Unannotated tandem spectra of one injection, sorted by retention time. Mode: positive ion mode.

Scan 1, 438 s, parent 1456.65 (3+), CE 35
Mass | 1337.98 | 1341.04 | 1343.79 | 1347.22 | 1350.65 | 1354.60 | 1358.21 | 1360.29 | 1363.32 | 1364.13 | 1366.32 | 1369.74 | 1370.63 | 1371.86 | 1375.07 | 1375.99 | 1381.04 | 1381.82 | 1385.97 | 1392.37 | 1394.63 | 1395.75 | 1398.03 | 1399.02 | 1400.36 | 1401.39 | 1403.72 | 1404.53 | 1407.36 | 1408.30 | 1409.46 | 1410.27 | 1413.01 | 1413.89 | 1418.78 | 1419.50
norm. int. | 82 | 54 | 62 | 91 | 57 | 68 | 73 | 53 | 55 | 53 | 98 | 143 | 69 | 125 | 178 | 185 | 283 | 135 | 54 | 58 | 63 | 72 | 141 | 67 | 65 | 121 | 204 | 121 | 397 | 96 | 290 | 118 | 767 | 215 | 999 | 610

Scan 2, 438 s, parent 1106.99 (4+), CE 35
Mass | 1042.03 | 1046.19 | 1050.62 | 1063.28 | 1065.47 | 1066.58 | 1067.62 | 1069.59 | 1070.28 | 1071.59 | 1072.41 | 1074.18 | 1074.85 | 1078.57 | 1079.40 | 1342.38 | 1351.10 | 1356.45 | 1357.31 | 1381.20 | 1383.50 | 1388.70 | 1394.34 | 1395.30 | 1400.24 | 1401.13 | 1404.97 | 1419.74 | 1422.88 | 1426.39 | 1428.52 | 1431.79 | 1432.65 | 1433.61 | 1437.90 | 1438.81
norm. int. | 53 | 49 | 85 | 136 | 95 | 51 | 219 | 49 | 187 | 125 | 63 | 201 | 167 | 235 | 138 | 55 | 48 | 48 | 63 | 65 | 67 | 119 | 139 | 105 | 388 | 107 | 57 | 81 | 71 | 103 | 46 | 117 | 158 | 47 | 999 | 297

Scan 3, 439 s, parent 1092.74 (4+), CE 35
Mass | 1020.76 | 1027.48 | 1029.41 | 1031.55 | 1036.25 | 1048.87 | 1051.48 | 1053.23 | 1055.58 | 1056.23 | 1057.46 | 1058.11 | 1060.22 | 1064.35 | 1065.09 | 1326.70 | 1332.09 | 1337.83 | 1343.48 | 1347.98 | 1358.51 | 1360.96 | 1364.27 | 1365.37 | 1369.87 | 1375.30 | 1376.10 | 1376.92 | 1381.03 | 1381.91 | 1407.37 | 1409.88 | 1413.02 | 1413.99 | 1418.94 | 1419.87
norm. int. | 52 | 51 | 49 | 95 | 101 | 97 | 105 | 249 | 131 | 78 | 187 | 89 | 407 | 202 | 96 | 47 | 43 | 64 | 52 | 52 | 54 | 49 | 90 | 54 | 91 | 171 | 121 | 53 | 384 | 251 | 86 | 68 | 220 | 156 | 999 | 337

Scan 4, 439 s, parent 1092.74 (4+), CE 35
Mass | 1031.84 | 1036.74 | 1051.42 | 1053.28 | 1054.03 | 1055.90 | 1056.81 | 1057.76 | 1059.65 | 1060.44 | 1064.61 | 1065.50 | 1338.07 | 1343.34 | 1347.43 | 1358.30 | 1359.13 | 1364.66 | 1365.62 | 1366.90 | 1369.69 | 1370.76 | 1371.96 | 1375.08 | 1375.99 | 1376.85 | 1381.25 | 1382.26 | 1407.36 | 1409.53 | 1412.96 | 1413.88 | 1414.94 | 1419.01 | 1419.82 | 1420.51
norm. int. | 97 | 61 | 71 | 140 | 70 | 208 | 60 | 283 | 69 | 284 | 331 | 48 | 59 | 71 | 52 | 49 | 56 | 100 | 65 | 52 | 84 | 50 | 56 | 91 | 182 | 51 | 476 | 212 | 76 | 46 | 112 | 212 | 46 | 999 | 426 | 89

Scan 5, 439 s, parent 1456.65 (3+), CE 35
Mass | 1303.98 | 1309.79 | 1336.02 | 1337.90 | 1341.05 | 1343.31 | 1347.56 | 1354.68 | 1363.24 | 1364.29 | 1366.31 | 1369.32 | 1370.07 | 1372.52 | 1374.88 | 1375.51 | 1376.31 | 1380.68 | 1381.64 | 1392.12 | 1394.90 | 1395.90 | 1398.16 | 1401.30 | 1403.67 | 1404.57 | 1407.07 | 1407.78 | 1408.79 | 1409.58 | 1410.23 | 1412.29 | 1413.02 | 1413.80 | 1418.56 | 1419.29
norm. int. | 60 | 74 | 60 | 68 | 73 | 102 | 109 | 63 | 78 | 101 | 131 | 122 | 111 | 79 | 80 | 232 | 73 | 178 | 240 | 72 | 62 | 67 | 166 | 135 | 277 | 138 | 341 | 157 | 118 | 209 | 174 | 60 | 701 | 269 | 619 | 999

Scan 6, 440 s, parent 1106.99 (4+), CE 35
Mass | 1034.70 | 1039.18 | 1042.05 | 1046.10 | 1050.42 | 1058.76 | 1063.05 | 1065.25 | 1066.09 | 1067.47 | 1070.07 | 1071.51 | 1072.31 | 1074.44 | 1075.35 | 1078.81 | 1356.98 | 1360.73 | 1361.89 | 1363.01 | 1381.05 | 1382.85 | 1383.89 | 1388.35 | 1389.10 | 1394.37 | 1395.08 | 1400.03 | 1400.84 | 1419.99 | 1426.06 | 1428.70 | 1432.02 | 1432.94 | 1437.94 | 1438.87
norm. int. | 56 | 66 | 69 | 94 | 75 | 59 | 82 | 80 | 52 | 183 | 203 | 177 | 73 | 321 | 72 | 249 | 54 | 45 | 50 | 62 | 54 | 48 | 52 | 52 | 69 | 174 | 128 | 309 | 209 | 99 | 65 | 78 | 208 | 153 | 999 | 337

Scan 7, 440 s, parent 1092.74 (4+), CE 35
Mass | 1027.75 | 1031.88 | 1036.33 | 1037.10 | 1048.96 | 1051.57 | 1053.23 | 1055.96 | 1057.19 | 1057.83 | 1060.14 | 1061.08 | 1064.35 | 1064.98 | 1338.04 | 1338.87 | 1342.36 | 1343.41 | 1344.23 | 1363.67 | 1364.65 | 1369.66 | 1371.95 | 1375.38 | 1376.15 | 1381.27 | 1382.14 | 1385.33 | 1404.06 | 1407.53 | 1410.31 | 1413.05 | 1413.97 | 1418.78 | 1419.61 | 1420.48
norm. int. | 82 | 75 | 87 | 69 | 135 | 130 | 244 | 237 | 183 | 193 | 383 | 108 | 218 | 128 | 119 | 55 | 61 | 87 | 69 | 72 | 105 | 122 | 68 | 238 | 130 | 578 | 159 | 62 | 86 | 108 | 57 | 278 | 167 | 999 | 879 | 62

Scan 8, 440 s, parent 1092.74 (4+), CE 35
Mass | 1020.60 | 1027.62 | 1029.75 | 1031.79 | 1036.35 | 1037.07 | 1044.45 | 1049.08 | 1052.54 | 1053.27 | 1054.01 | 1055.75 | 1056.57 | 1057.64 | 1058.62 | 1060.19 | 1061.22 | 1064.52 | 1065.46 | 1337.64 | 1347.74 | 1359.30 | 1364.67 | 1369.55 | 1372.62 | 1375.40 | 1376.33 | 1381.27 | 1382.19 | 1407.31 | 1409.25 | 1413.01 | 1413.80 | 1414.46 | 1419.01 | 1420.00
norm. int. | 48 | 95 | 48 | 48 | 57 | 48 | 49 | 97 | 46 | 140 | 85 | 186 | 110 | 261 | 65 | 431 | 86 | 273 | 110 | 53 | 46 | 46 | 85 | 71 | 49 | 191 | 112 | 373 | 204 | 51 | 57 | 160 | 110 | 68 | 999 | 648

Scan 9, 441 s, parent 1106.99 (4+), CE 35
Mass | 1042.03 | 1046.01 | 1046.96 | 1050.54 | 1059.53 | 1063.48 | 1065.74 | 1066.97 | 1067.88 | 1069.55 | 1070.26 | 1071.29 | 1072.08 | 1074.30 | 1075.14 | 1078.52 | 1079.23 | 1348.43 | 1356.83 | 1383.19 | 1384.11 | 1388.39 | 1389.30 | 1390.37 | 1394.06 | 1395.01 | 1395.82 | 1400.08 | 1400.88 | 1419.66 | 1422.63 | 1426.75 | 1432.27 | 1433.20 | 1437.99 | 1438.92
norm. int. | 93 | 79 | 76 | 137 | 61 | 87 | 90 | 102 | 143 | 65 | 191 | 126 | 117 | 309 | 166 | 187 | 171 | 60 | 61 | 77 | 59 | 77 | 94 | 53 | 83 | 161 | 56 | 333 | 195 | 96 | 60 | 58 | 209 | 75 | 999 | 435

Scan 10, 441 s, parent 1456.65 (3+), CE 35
Mass | 1291.08 | 1331.69 | 1337.66 | 1341.78 | 1343.39 | 1347.12 | 1347.97 | 1357.96 | 1360.66 | 1363.91 | 1365.98 | 1366.82 | 1369.99 | 1372.13 | 1375.44 | 1376.28 | 1381.04 | 1381.85 | 1386.25 | 1397.78 | 1398.63 | 1401.48 | 1402.22 | 1403.80 | 1404.61 | 1407.15 | 1407.94 | 1409.66 | 1410.44 | 1412.90 | 1413.67 | 1418.81 | 1419.48 | 1420.23 | 1436.75 | 1439.48
norm. int. | 59 | 66 | 73 | 57 | 96 | 69 | 74 | 66 | 86 | 84 | 95 | 55 | 152 | 98 | 265 | 116 | 281 | 165 | 77 | 118 | 101 | 83 | 81 | 248 | 153 | 233 | 241 | 291 | 87 | 525 | 514 | 999 | 673 | 115 | 63 | 73

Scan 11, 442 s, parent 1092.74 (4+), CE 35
Mass | 1027.87 | 1029.15 | 1032.01 | 1035.96 | 1036.73 | 1044.46 | 1048.98 | 1051.19 | 1052.95 | 1053.72 | 1055.80 | 1056.79 | 1057.55 | 1058.19 | 1060.24 | 1064.61 | 1338.53 | 1343.40 | 1344.39 | 1347.88 | 1358.33 | 1364.69 | 1370.15 | 1375.30 | 1376.17 | 1376.87 | 1381.04 | 1381.93 | 1407.39 | 1409.48 | 1413.10 | 1414.02 | 1418.58 | 1419.19 | 1419.82 | 1420.52
norm. int. | 94 | 93 | 112 | 85 | 86 | 79 | 175 | 187 | 188 | 142 | 335 | 115 | 242 | 111 | 596 | 481 | 125 | 93 | 80 | 90 | 91 | 162 | 206 | 292 | 168 | 85 | 548 | 471 | 135 | 92 | 434 | 245 | 720 | 999 | 645 | 99

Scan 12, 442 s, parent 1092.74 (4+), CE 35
Mass | 1025.10 | 1027.82 | 1031.91 | 1036.15 | 1048.74 | 1051.25 | 1052.14 | 1053.24 | 1054.09 | 1055.54 | 1056.20 | 1057.20 | 1057.91 | 1059.70 | 1060.45 | 1064.71 | 1337.69 | 1343.31 | 1347.25 | 1359.01 | 1359.99 | 1364.36 | 1369.54 | 1370.33 | 1375.36 | 1376.12 | 1376.79 | 1381.16 | 1382.03 | 1407.32 | 1409.64 | 1413.11 | 1413.72 | 1414.32 | 1419.05 | 1420.11
norm. int. | 39 | 54 | 58 | 43 | 74 | 69 | 49 | 116 | 67 | 60 | 149 | 80 | 175 | 45 | 400 | 321 | 42 | 38 | 41 | 37 | 42 | 59 | 58 | 47 | 148 | 113 | 52 | 300 | 209 | 38 | 49 | 149 | 61 | 85 | 999 | 415

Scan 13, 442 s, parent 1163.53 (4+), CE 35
Mass | 1098.31 | 1102.75 | 1107.04 | 1107.78 | 1124.04 | 1126.44 | 1128.44 | 1130.64 | 1131.26 | 1135.40 | 1136.39 | 1400.68 | 1418.93 | 1419.54 | 1420.20 | 1420.97 | 1431.88 | 1432.73 | 1437.25 | 1438.07 | 1438.87 | 1457.68 | 1458.57 | 1464.69 | 1466.69 | 1469.65 | 1470.60 | 1471.57 | 1475.31 | 1476.10 | 1477.04 | 1507.47 | 1508.21 | 1513.48 | 1514.34 | 1515.18
norm. int. | 50 | 93 | 71 | 46 | 65 | 62 | 105 | 44 | 101 | 218 | 104 | 66 | 49 | 93 | 95 | 46 | 85 | 98 | 66 | 259 | 149 | 62 | 57 | 79 | 51 | 140 | 196 | 66 | 133 | 999 | 923 | 128 | 52 | 492 | 348 | 63

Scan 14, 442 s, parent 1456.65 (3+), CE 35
Mass | 1300.89 | 1322.58 | 1332.03 | 1337.59 | 1338.41 | 1341.30 | 1343.36 | 1347.22 | 1358.62 | 1360.64 | 1361.69 | 1363.76 | 1366.44 | 1369.34 | 1370.33 | 1371.51 | 1372.28 | 1375.02 | 1375.89 | 1380.77 | 1381.58 | 1392.66 | 1397.95 | 1398.84 | 1401.04 | 1401.91 | 1403.15 | 1404.17 | 1406.75 | 1407.59 | 1408.81 | 1409.77 | 1412.82 | 1413.59 | 1418.36 | 1419.14
norm. int. | 40 | 43 | 43 | 43 | 68 | 40 | 91 | 65 | 41 | 64 | 43 | 79 | 86 | 97 | 77 | 45 | 93 | 146 | 138 | 112 | 204 | 56 | 118 | 56 | 66 | 66 | 41 | 246 | 118 | 237 | 57 | 269 | 401 | 355 | 150 | 999

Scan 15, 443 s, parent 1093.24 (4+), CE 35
Mass | 1025.00 | 1031.75 | 1036.35 | 1048.78 | 1049.61 | 1051.09 | 1051.71 | 1053.05 | 1053.78 | 1055.79 | 1056.78 | 1057.79 | 1059.89 | 1060.70 | 1064.70 | 1337.66 | 1342.63 | 1343.71 | 1346.99 | 1358.81 | 1360.60 | 1362.62 | 1364.77 | 1365.60 | 1369.60 | 1370.54 | 1375.44 | 1376.26 | 1381.24 | 1382.18 | 1407.22 | 1409.39 | 1413.08 | 1414.03 | 1418.77 | 1419.64
norm. int. | 64 | 99 | 100 | 106 | 66 | 64 | 61 | 251 | 73 | 289 | 175 | 302 | 241 | 207 | 294 | 67 | 70 | 100 | 68 | 69 | 61 | 61 | 69 | 71 | 136 | 100 | 228 | 163 | 672 | 171 | 74 | 78 | 375 | 187 | 999 | 745

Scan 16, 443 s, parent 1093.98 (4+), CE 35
Mass | 1027.61 | 1031.98 | 1036.56 | 1048.98 | 1051.45 | 1053.01 | 1053.87 | 1055.64 | 1056.39 | 1057.66 | 1059.84 | 1060.49 | 1064.77 | 1338.04 | 1343.57 | 1344.44 | 1347.28 | 1358.97 | 1359.97 | 1364.92 | 1369.54 | 1370.40 | 1375.70 | 1376.46 | 1380.35 | 1381.39 | 1382.20 | 1385.70 | 1401.83 | 1403.10 | 1409.60 | 1412.86 | 1413.69 | 1418.80 | 1419.46 | 1420.22
norm. int. | 100 | 200 | 144 | 156 | 134 | 208 | 151 | 182 | 158 | 468 | 154 | 446 | 540 | 104 | 80 | 62 | 77 | 67 | 70 | 140 | 108 | 84 | 302 | 99 | 130 | 679 | 313 | 68 | 66 | 63 | 73 | 199 | 330 | 847 | 999 | 557

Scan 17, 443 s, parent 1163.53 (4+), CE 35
Mass | 1078.74 | 1098.27 | 1099.98 | 1102.82 | 1107.16 | 1107.87 | 1119.94 | 1124.48 | 1126.42 | 1128.40 | 1131.22 | 1132.03 | 1135.25 | 1136.14 | 1400.47 | 1419.65 | 1420.71 | 1432.04 | 1433.01 | 1437.70 | 1438.58 | 1439.47 | 1457.47 | 1460.83 | 1464.38 | 1469.96 | 1470.85 | 1471.57 | 1476.02 | 1476.94 | 1477.72 | 1507.48 | 1508.40 | 1513.37 | 1514.30 | 1515.21
norm. int. | 45 | 48 | 41 | 68 | 66 | 50 | 40 | 46 | 47 | 91 | 137 | 44 | 140 | 117 | 50 | 120 | 54 | 63 | 85 | 164 | 174 | 38 | 61 | 42 | 88 | 169 | 135 | 51 | 999 | 685 | 75 | 75 | 75 | 360 | 326 | 58

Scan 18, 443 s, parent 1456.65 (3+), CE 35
Mass | 1326.58 | 1328.92 | 1332.19 | 1337.94 | 1343.40 | 1347.59 | 1358.19 | 1360.34 | 1364.25 | 1366.48 | 1368.97 | 1369.96 | 1371.95 | 1372.97 | 1375.30 | 1376.13 | 1381.04 | 1381.96 | 1392.78 | 1396.22 | 1397.51 | 1398.66 | 1401.01 | 1401.95 | 1403.13 | 1404.07 | 1405.02 | 1407.26 | 1408.13 | 1409.61 | 1410.56 | 1413.04 | 1413.92 | 1418.96 | 1419.78 | 1439.80
norm. int. | 57 | 65 | 71 | 74 | 68 | 48 | 52 | 55 | 69 | 103 | 54 | 131 | 94 | 47 | 163 | 105 | 260 | 83 | 67 | 62 | 53 | 94 | 55 | 84 | 73 | 165 | 52 | 300 | 79 | 258 | 110 | 478 | 236 | 999 | 297 | 56

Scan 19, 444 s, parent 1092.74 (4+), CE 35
Mass | 1025.04 | 1027.94 | 1029.21 | 1031.81 | 1036.00 | 1049.28 | 1053.40 | 1055.71 | 1056.68 | 1057.56 | 1060.04 | 1060.71 | 1064.03 | 1064.74 | 1329.43 | 1332.32 | 1337.93 | 1343.64 | 1347.98 | 1352.76 | 1358.75 | 1362.15 | 1364.59 | 1369.31 | 1370.10 | 1375.24 | 1376.08 | 1381.19 | 1382.05 | 1407.00 | 1409.93 | 1412.92 | 1413.89 | 1418.71 | 1419.52 | 1420.50
norm. int. | 73 | 113 | 70 | 73 | 80 | 129 | 238 | 288 | 84 | 300 | 380 | 132 | 93 | 284 | 76 | 77 | 84 | 80 | 98 | 75 | 83 | 90 | 192 | 79 | 152 | 236 | 189 | 569 | 237 | 73 | 131 | 308 | 221 | 980 | 999 | 92

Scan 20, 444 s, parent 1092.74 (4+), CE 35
Mass | 1025.26 | 1027.52 | 1031.97 | 1036.40 | 1049.10 | 1051.40 | 1053.34 | 1055.77 | 1056.67 | 1057.57 | 1058.24 | 1059.96 | 1060.62 | 1061.43 | 1064.72 | 1065.86 | 1338.47 | 1343.17 | 1344.12 | 1358.94 | 1364.02 | 1364.97 | 1366.31 | 1369.37 | 1370.27 | 1375.36 | 1376.22 | 1381.23 | 1382.19 | 1407.24 | 1409.57 | 1413.29 | 1414.26 | 1419.03 | 1419.90 | 1420.81
norm. int. | 46 | 65 | 98 | 82 | 105 | 72 | 153 | 184 | 91 | 181 | 114 | 190 | 203 | 46 | 367 | 49 | 65 | 53 | 47 | 60 | 54 | 64 | 50 | 65 | 55 | 142 | 144 | 416 | 238 | 53 | 68 | 243 | 115 | 999 | 528 | 64

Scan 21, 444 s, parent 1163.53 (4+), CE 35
Mass | 1074.68 | 1098.46 | 1102.86 | 1107.48 | 1119.73 | 1124.02 | 1126.84 | 1127.98 | 1128.58 | 1130.75 | 1131.70 | 1135.38 | 1136.10 | 1399.85 | 1400.74 | 1419.37 | 1420.19 | 1420.92 | 1426.44 | 1431.95 | 1433.06 | 1437.78 | 1438.66 | 1457.07 | 1458.14 | 1464.31 | 1469.86 | 1470.85 | 1476.07 | 1476.99 | 1477.92 | 1507.47 | 1508.47 | 1513.40 | 1514.25 | 1514.86
norm. int. | 49 | 38 | 86 | 121 | 33 | 95 | 54 | 47 | 66 | 84 | 53 | 151 | 113 | 40 | 53 | 80 | 66 | 34 | 43 | 111 | 55 | 235 | 219 | 38 | 41 | 57 | 122 | 193 | 999 | 643 | 49 | 84 | 81 | 420 | 243 | 89

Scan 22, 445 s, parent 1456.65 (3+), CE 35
Mass | 1323.47 | 1328.51 | 1331.93 | 1337.74 | 1341.70 | 1342.93 | 1344.12 | 1347.29 | 1357.65 | 1358.40 | 1360.51 | 1361.22 | 1363.96 | 1366.10 | 1369.37 | 1370.19 | 1371.73 | 1375.05 | 1375.92 | 1381.04 | 1381.88 | 1386.10 | 1392.43 | 1398.27 | 1401.38 | 1402.12 | 1403.71 | 1404.52 | 1407.03 | 1407.92 | 1409.39 | 1410.13 | 1413.00 | 1413.80 | 1418.98 | 1419.87
norm. int. | 45 | 48 | 46 | 64 | 43 | 68 | 62 | 52 | 45 | 42 | 47 | 42 | 68 | 64 | 116 | 104 | 82 | 143 | 124 | 263 | 57 | 39 | 55 | 122 | 98 | 56 | 202 | 86 | 201 | 152 | 201 | 124 | 618 | 204 | 999 | 173

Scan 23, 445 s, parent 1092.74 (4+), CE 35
Mass | 1025.35 | 1027.67 | 1029.07 | 1031.97 | 1036.02 | 1036.71 | 1044.50 | 1046.59 | 1048.92 | 1053.40 | 1055.84 | 1056.95 | 1057.80 | 1060.20 | 1064.43 | 1065.15 | 1331.65 | 1337.69 | 1338.58 | 1343.72 | 1347.40 | 1363.93 | 1364.77 | 1366.63 | 1369.89 | 1375.30 | 1376.20 | 1381.24 | 1382.23 | 1408.60 | 1410.05 | 1413.24 | 1414.14 | 1418.73 | 1419.59 | 1420.43
norm. int. | 61 | 72 | 80 | 78 | 74 | 68 | 66 | 61 | 84 | 281 | 252 | 77 | 275 | 327 | 218 | 122 | 67 | 104 | 67 | 91 | 61 | 93 | 75 | 64 | 79 | 250 | 191 | 691 | 192 | 62 | 85 | 382 | 103 | 999 | 783 | 87

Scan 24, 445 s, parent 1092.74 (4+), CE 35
Mass | 1019.32 | 1024.78 | 1027.62 | 1029.63 | 1032.01 | 1036.31 | 1048.77 | 1051.81 | 1053.32 | 1054.19 | 1055.52 | 1056.31 | 1057.64 | 1058.41 | 1060.20 | 1061.11 | 1064.58 | 1065.24 | 1065.92 | 1337.97 | 1343.04 | 1364.47 | 1369.81 | 1370.69 | 1375.59 | 1376.64 | 1381.15 | 1381.82 | 1382.49 | 1400.96 | 1407.63 | 1413.06 | 1414.01 | 1419.08 | 1419.91 | 1420.59
norm. int. | 38 | 42 | 38 | 37 | 86 | 52 | 51 | 93 | 181 | 53 | 63 | 170 | 253 | 69 | 298 | 46 | 229 | 79 | 37 | 51 | 42 | 60 | 82 | 45 | 210 | 74 | 279 | 217 | 93 | 42 | 52 | 161 | 161 | 999 | 347 | 105

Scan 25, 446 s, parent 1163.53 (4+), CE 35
Mass | 1078.65 | 1098.40 | 1103.26 | 1107.14 | 1124.09 | 1126.47 | 1127.89 | 1128.73 | 1130.87 | 1131.79 | 1135.30 | 1136.26 | 1381.07 | 1394.54 | 1399.95 | 1400.84 | 1419.38 | 1420.18 | 1426.35 | 1432.09 | 1432.98 | 1438.01 | 1438.81 | 1458.27 | 1464.71 | 1469.73 | 1470.69 | 1476.01 | 1476.92 | 1477.75 | 1502.08 | 1507.19 | 1508.05 | 1508.76 | 1513.34 | 1514.32
norm. int. | 49 | 46 | 47 | 67 | 63 | 47 | 70 | 80 | 135 | 69 | 155 | 73 | 42 | 43 | 50 | 49 | 108 | 56 | 55 | 84 | 69 | 269 | 140 | 44 | 51 | 123 | 204 | 999 | 704 | 52 | 42 | 41 | 90 | 41 | 432 | 369

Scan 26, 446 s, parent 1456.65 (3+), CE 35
Mass | 1332.38 | 1337.53 | 1338.32 | 1341.42 | 1344.04 | 1347.38 | 1356.90 | 1357.99 | 1360.68 | 1363.84 | 1365.76 | 1366.44 | 1369.71 | 1371.55 | 1372.37 | 1375.27 | 1376.19 | 1380.45 | 1381.50 | 1392.14 | 1395.71 | 1397.85 | 1398.50 | 1400.51 | 1401.50 | 1403.69 | 1404.54 | 1407.33 | 1408.18 | 1409.27 | 1410.03 | 1413.04 | 1413.90 | 1418.57 | 1419.28 | 1436.80
norm. int. | 95 | 96 | 130 | 80 | 83 | 103 | 76 | 106 | 102 | 162 | 77 | 76 | 176 | 86 | 89 | 318 | 132 | 86 | 471 | 78 | 80 | 99 | 116 | 79 | 153 | 263 | 180 | 481 | 111 | 223 | 330 | 851 | 264 | 654 | 999 | 74

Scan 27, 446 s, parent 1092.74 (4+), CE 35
Mass | 1007.96 | 1027.35 | 1032.05 | 1036.42 | 1048.55 | 1049.47 | 1053.13 | 1053.85 | 1055.89 | 1057.57 | 1060.34 | 1064.19 | 1064.93 | 1338.36 | 1342.29 | 1343.30 | 1344.11 | 1347.77 | 1358.38 | 1359.34 | 1363.75 | 1364.70 | 1365.63 | 1369.60 | 1375.33 | 1376.25 | 1381.26 | 1382.21 | 1385.12 | 1386.09 | 1407.31 | 1409.62 | 1413.06 | 1413.99 | 1418.96 | 1419.88
norm. int. | 45 | 43 | 81 | 68 | 70 | 60 | 129 | 77 | 173 | 212 | 349 | 152 | 180 | 53 | 53 | 73 | 52 | 59 | 55 | 55 | 46 | 77 | 45 | 82 | 173 | 160 | 551 | 170 | 43 | 49 | 96 | 67 | 207 | 145 | 999 | 410

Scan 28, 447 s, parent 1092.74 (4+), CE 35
Mass | 1024.93 | 1027.59 | 1029.27 | 1031.98 | 1036.42 | 1044.54 | 1048.93 | 1049.70 | 1051.25 | 1052.36 | 1053.44 | 1055.79 | 1056.65 | 1057.56 | 1058.42 | 1060.12 | 1060.93 | 1064.53 | 1065.46 | 1337.88 | 1347.63 | 1358.98 | 1363.14 | 1364.95 | 1369.84 | 1370.47 | 1375.42 | 1376.17 | 1377.04 | 1381.31 | 1382.27 | 1409.45 | 1413.02 | 1414.04 | 1418.98 | 1420.01
norm. int. | 41 | 66 | 58 | 114 | 71 | 46 | 68 | 41 | 87 | 38 | 195 | 154 | 92 | 192 | 72 | 263 | 163 | 272 | 43 | 40 | 67 | 49 | 40 | 84 | 39 | 55 | 189 | 112 | 43 | 486 | 242 | 58 | 241 | 142 | 999 | 557

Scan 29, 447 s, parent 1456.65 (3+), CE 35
Mass | 1303.60 | 1323.29 | 1331.66 | 1336.95 | 1337.77 | 1341.22 | 1351.69 | 1360.91 | 1363.27 | 1364.15 | 1365.52 | 1366.61 | 1369.37 | 1370.30 | 1371.47 | 1372.14 | 1375.31 | 1376.17 | 1379.96 | 1381.05 | 1381.78 | 1392.45 | 1397.93 | 1398.92 | 1400.86 | 1401.72 | 1403.86 | 1404.75 | 1407.32 | 1408.04 | 1409.38 | 1410.12 | 1412.82 | 1413.56 | 1418.56 | 1419.27
norm. int. | 63 | 63 | 80 | 62 | 62 | 81 | 67 | 83 | 61 | 78 | 66 | 103 | 121 | 98 | 60 | 99 | 287 | 79 | 60 | 312 | 115 | 65 | 144 | 88 | 82 | 94 | 359 | 64 | 389 | 114 | 339 | 127 | 548 | 515 | 664 | 999

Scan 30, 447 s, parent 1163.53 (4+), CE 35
Mass | 1074.46 | 1078.89 | 1098.49 | 1100.55 | 1102.72 | 1107.32 | 1124.22 | 1126.44 | 1128.23 | 1128.96 | 1131.07 | 1132.00 | 1135.44 | 1136.19 | 1394.37 | 1399.99 | 1400.89 | 1419.25 | 1419.88 | 1420.51 | 1432.04 | 1433.02 | 1437.78 | 1438.41 | 1439.02 | 1457.62 | 1458.61 | 1464.05 | 1465.04 | 1469.82 | 1470.78 | 1476.05 | 1477.00 | 1507.91 | 1513.42 | 1514.39
norm. int. | 42 | 28 | 47 | 31 | 77 | 98 | 48 | 48 | 87 | 37 | 115 | 38 | 167 | 65 | 29 | 47 | 29 | 43 | 62 | 45 | 101 | 68 | 192 | 96 | 95 | 36 | 32 | 38 | 39 | 106 | 188 | 999 | 560 | 116 | 403 | 289

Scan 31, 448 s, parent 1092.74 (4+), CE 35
Mass | 1027.53 | 1029.44 | 1031.85 | 1036.09 | 1048.78 | 1050.92 | 1051.69 | 1053.18 | 1053.97 | 1055.92 | 1057.13 | 1057.77 | 1060.35 | 1064.44 | 1065.40 | 1290.86 | 1332.46 | 1338.42 | 1343.63 | 1347.64 | 1364.43 | 1365.24 | 1369.35 | 1370.15 | 1375.40 | 1376.17 | 1381.05 | 1381.79 | 1382.45 | 1407.82 | 1408.91 | 1409.77 | 1413.06 | 1413.88 | 1418.96 | 1419.86
norm. int. | 59 | 68 | 88 | 74 | 111 | 43 | 57 | 153 | 47 | 174 | 78 | 162 | 260 | 249 | 51 | 56 | 47 | 59 | 64 | 58 | 75 | 43 | 90 | 83 | 184 | 84 | 345 | 191 | 41 | 51 | 42 | 49 | 249 | 157 | 999 | 384

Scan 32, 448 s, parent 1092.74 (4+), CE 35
Mass | 1027.50 | 1032.04 | 1036.36 | 1048.85 | 1049.76 | 1050.97 | 1051.96 | 1053.27 | 1055.96 | 1057.60 | 1058.49 | 1059.73 | 1060.36 | 1061.16 | 1064.55 | 1065.43 | 1343.67 | 1359.11 | 1364.61 | 1366.68 | 1370.01 | 1371.05 | 1375.50 | 1376.59 | 1381.15 | 1381.89 | 1382.68 | 1386.18 | 1407.33 | 1409.96 | 1413.03 | 1413.93 | 1414.94 | 1419.00 | 1419.91 | 1420.81
norm. int. | 55 | 88 | 72 | 95 | 49 | 50 | 47 | 164 | 218 | 250 | 45 | 78 | 247 | 74 | 233 | 115 | 68 | 54 | 81 | 49 | 83 | 58 | 197 | 105 | 339 | 255 | 50 | 48 | 56 | 67 | 160 | 142 | 47 | 999 | 498 | 70

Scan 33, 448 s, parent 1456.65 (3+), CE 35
Mass | 1305.35 | 1323.05 | 1328.72 | 1337.37 | 1343.59 | 1347.06 | 1347.87 | 1360.16 | 1362.33 | 1363.42 | 1364.43 | 1366.04 | 1366.81 | 1369.64 | 1370.58 | 1371.78 | 1375.34 | 1376.28 | 1380.62 | 1381.45 | 1392.89 | 1395.45 | 1397.75 | 1398.78 | 1401.10 | 1401.88 | 1403.83 | 1404.52 | 1406.86 | 1407.72 | 1408.97 | 1409.75 | 1413.07 | 1413.86 | 1418.79 | 1419.53
norm. int. | 56 | 57 | 68 | 63 | 148 | 64 | 95 | 69 | 57 | 57 | 90 | 126 | 102 | 170 | 71 | 100 | 342 | 122 | 82 | 414 | 93 | 75 | 113 | 118 | 105 | 100 | 223 | 183 | 166 | 292 | 62 | 340 | 744 | 209 | 999 | 617

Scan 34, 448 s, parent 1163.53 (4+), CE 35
Mass | 1078.93 | 1093.94 | 1102.76 | 1107.15 | 1123.93 | 1124.78 | 1126.61 | 1128.24 | 1129.16 | 1130.91 | 1131.78 | 1134.93 | 1135.59 | 1136.49 | 1400.28 | 1401.19 | 1419.41 | 1420.16 | 1432.77 | 1437.70 | 1438.52 | 1457.23 | 1460.65 | 1463.69 | 1464.81 | 1470.04 | 1470.99 | 1476.01 | 1476.82 | 1477.49 | 1501.96 | 1507.63 | 1508.53 | 1513.40 | 1514.31 | 1515.22
norm. int. | 38 | 40 | 66 | 68 | 62 | 45 | 68 | 114 | 56 | 125 | 70 | 37 | 168 | 43 | 56 | 39 | 85 | 57 | 98 | 171 | 184 | 72 | 46 | 39 | 63 | 210 | 107 | 999 | 582 | 252 | 60 | 125 | 51 | 374 | 319 | 45

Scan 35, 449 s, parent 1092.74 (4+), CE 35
Mass | 1029.13 | 1031.91 | 1036.23 | 1048.89 | 1051.49 | 1052.49 | 1053.11 | 1053.74 | 1055.88 | 1057.27 | 1057.92 | 1059.81 | 1060.43 | 1064.26 | 1064.98 | 1344.01 | 1358.39 | 1364.63 | 1369.40 | 1370.44 | 1371.90 | 1375.36 | 1376.06 | 1376.70 | 1380.78 | 1381.65 | 1382.44 | 1407.08 | 1408.07 | 1409.37 | 1410.23 | 1413.04 | 1413.94 | 1418.97 | 1419.82 | 1420.60
norm. int. | 47 | 108 | 47 | 120 | 68 | 54 | 51 | 107 | 205 | 135 | 141 | 104 | 215 | 146 | 137 | 63 | 73 | 103 | 82 | 108 | 72 | 165 | 76 | 72 | 216 | 357 | 75 | 62 | 47 | 74 | 65 | 214 | 173 | 999 | 412 | 60

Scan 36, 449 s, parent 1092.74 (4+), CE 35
Mass | 1027.52 | 1029.59 | 1032.27 | 1036.58 | 1048.82 | 1051.21 | 1053.04 | 1053.71 | 1055.93 | 1057.27 | 1058.09 | 1060.09 | 1060.89 | 1064.39 | 1065.08 | 1337.72 | 1343.64 | 1358.95 | 1359.95 | 1364.07 | 1364.94 | 1365.99 | 1370.03 | 1370.92 | 1375.57 | 1376.32 | 1376.99 | 1381.29 | 1382.20 | 1407.45 | 1409.77 | 1413.05 | 1413.84 | 1414.52 | 1419.01 | 1419.99
norm. int. | 60 | 47 | 54 | 75 | 77 | 73 | 131 | 57 | 239 | 158 | 133 | 295 | 149 | 190 | 169 | 50 | 47 | 54 | 41 | 42 | 76 | 47 | 86 | 57 | 199 | 49 | 62 | 396 | 173 | 59 | 85 | 178 | 117 | 80 | 999 | 471

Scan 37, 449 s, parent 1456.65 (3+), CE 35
Mass | 1331.75 | 1335.89 | 1337.68 | 1338.37 | 1347.53 | 1348.48 | 1360.26 | 1361.48 | 1364.58 | 1366.05 | 1369.61 | 1370.60 | 1372.42 | 1374.63 | 1375.65 | 1376.52 | 1380.73 | 1381.48 | 1382.20 | 1385.75 | 1390.65 | 1391.72 | 1392.69 | 1398.04 | 1398.89 | 1401.28 | 1403.72 | 1404.68 | 1407.20 | 1408.23 | 1409.38 | 1410.17 | 1413.03 | 1413.89 | 1418.94 | 1419.85
norm. int. | 47 | 56 | 58 | 45 | 51 | 46 | 50 | 54 | 64 | 58 | 103 | 60 | 48 | 57 | 194 | 49 | 135 | 130 | 84 | 46 | 48 | 47 | 63 | 102 | 64 | 140 | 144 | 136 | 313 | 103 | 204 | 139 | 588 | 335 | 999 | 277

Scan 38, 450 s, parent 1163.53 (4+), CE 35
Mass | 1074.20 | 1095.65 | 1098.19 | 1102.78 | 1107.08 | 1119.82 | 1123.45 | 1124.38 | 1127.02 | 1127.97 | 1128.60 | 1131.23 | 1135.38 | 1136.17 | 1400.22 | 1401.15 | 1419.71 | 1426.58 | 1432.04 | 1433.05 | 1437.95 | 1438.87 | 1456.56 | 1457.58 | 1464.15 | 1465.00 | 1470.28 | 1471.16 | 1475.79 | 1476.71 | 1477.88 | 1507.42 | 1508.23 | 1513.15 | 1513.99 | 1514.80
norm. int. | 34 | 35 | 37 | 97 | 76 | 36 | 38 | 60 | 50 | 45 | 99 | 107 | 181 | 45 | 80 | 47 | 107 | 58 | 95 | 34 | 302 | 89 | 39 | 60 | 72 | 37 | 208 | 65 | 688 | 999 | 41 | 71 | 72 | 283 | 410 | 84

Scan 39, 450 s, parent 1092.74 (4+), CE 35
Mass | 1027.56 | 1029.64 | 1031.73 | 1032.52 | 1036.06 | 1044.98 | 1046.54 | 1048.79 | 1050.90 | 1053.33 | 1055.57 | 1056.32 | 1057.46 | 1058.20 | 1060.25 | 1064.46 | 1065.31 | 1332.06 | 1338.00 | 1343.68 | 1347.41 | 1364.30 | 1365.34 | 1369.64 | 1372.00 | 1375.01 | 1375.91 | 1380.99 | 1381.78 | 1382.49 | 1403.91 | 1409.80 | 1413.08 | 1413.95 | 1418.91 | 1419.81
norm. int. | 61 | 59 | 72 | 86 | 48 | 49 | 49 | 62 | 53 | 121 | 116 | 120 | 223 | 64 | 318 | 192 | 60 | 50 | 104 | 90 | 49 | 82 | 64 | 98 | 59 | 140 | 261 | 463 | 196 | 101 | 52 | 48 | 243 | 170 | 999 | 471

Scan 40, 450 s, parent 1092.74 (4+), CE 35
Mass | 1024.83 | 1027.49 | 1031.82 | 1032.63 | 1036.24 | 1048.75 | 1049.49 | 1051.14 | 1053.22 | 1054.01 | 1055.67 | 1056.38 | 1057.71 | 1060.08 | 1060.75 | 1064.55 | 1065.31 | 1343.93 | 1358.28 | 1364.79 | 1365.85 | 1369.69 | 1370.46 | 1375.59 | 1376.49 | 1381.07 | 1381.77 | 1382.52 | 1403.94 | 1407.40 | 1409.61 | 1413.49 | 1414.52 | 1419.01 | 1419.81 | 1420.55
norm. int. | 46 | 56 | 78 | 44 | 72 | 52 | 51 | 47 | 157 | 64 | 132 | 113 | 278 | 271 | 176 | 267 | 74 | 61 | 48 | 99 | 44 | 61 | 64 | 227 | 101 | 315 | 251 | 106 | 41 | 52 | 56 | 285 | 57 | 999 | 384 | 127
